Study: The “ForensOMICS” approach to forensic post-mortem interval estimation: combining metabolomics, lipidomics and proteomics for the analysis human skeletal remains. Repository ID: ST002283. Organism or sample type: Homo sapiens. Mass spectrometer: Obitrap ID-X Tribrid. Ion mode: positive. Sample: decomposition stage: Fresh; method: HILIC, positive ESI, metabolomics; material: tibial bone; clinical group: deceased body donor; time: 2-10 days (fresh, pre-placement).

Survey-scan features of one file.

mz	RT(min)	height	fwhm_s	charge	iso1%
265.1172	3.49	1.6e5	5	-	-
229.0982	3.49	1.2e5	3	-	-
129.1017	3.49	1.1e5	5	-	-
213.1226	3.49	3.0e5	12	-	-
282.1438	3.49	2.9e5	9	1	14
152.0812	3.49	2.5e5	5	-	-
142.0969	3.49	2.2e5	5	-	-
177.0764	3.49	2.2e5	7	-	-
600.2877	3.49	2.0e5	5	1	29
321.1523	3.49	2.0e5	5	-	-
556.2614	3.49	1.9e5	5	1	25
311.1338	3.49	1.7e5	5	-	-
302.1336	3.49	1.4e5	8	-	-
644.3138	3.49	1.4e5	5	1	25
401.2611	3.49	1.3e5	4	2	30
324.1155	3.49	1.3e5	5	-	-
688.3396	3.49	1.2e5	4	-	-
445.2871	3.49	1.1e5	9	-	-
130.1617	3.49	9.7e4	3	-	-
655.8786	3.49	9.2e4	4	-	-
511.2860	3.49	9.1e4	4	-	-
288.0944	3.49	8.7e4	10	-	-
130.1221	3.49	7.3e4	4	-	-
612.7592	3.49	6.9e4	6	-	-
254.1490	3.50	1.1e5	6	-	-
512.2354	3.51	1.1e5	4	-	-
129.0653	3.51	7.4e4	4	-	-
276.1696	3.52	2.0e5	6	-	-
528.3123	3.52	1.2e5	7	-	-
138.0656	3.52	1.1e5	6	-	-
423.2742	3.52	1.1e5	8	2	39
215.1382	3.52	7.1e4	6	-	-
140.1176	3.53	6.6e4	5	-	-
170.1282	3.54	6.4e4	6	-	-
343.1605	3.54	6.1e4	7	-	-
610.3696	3.56	2.8e5	6	1	30
295.1367	3.56	2.4e5	8	-	-
266.1119	3.56	1.4e5	11	-	-
371.2272	3.56	8.1e4	8	-	-
179.9695	3.56	7.8e4	6	-	-
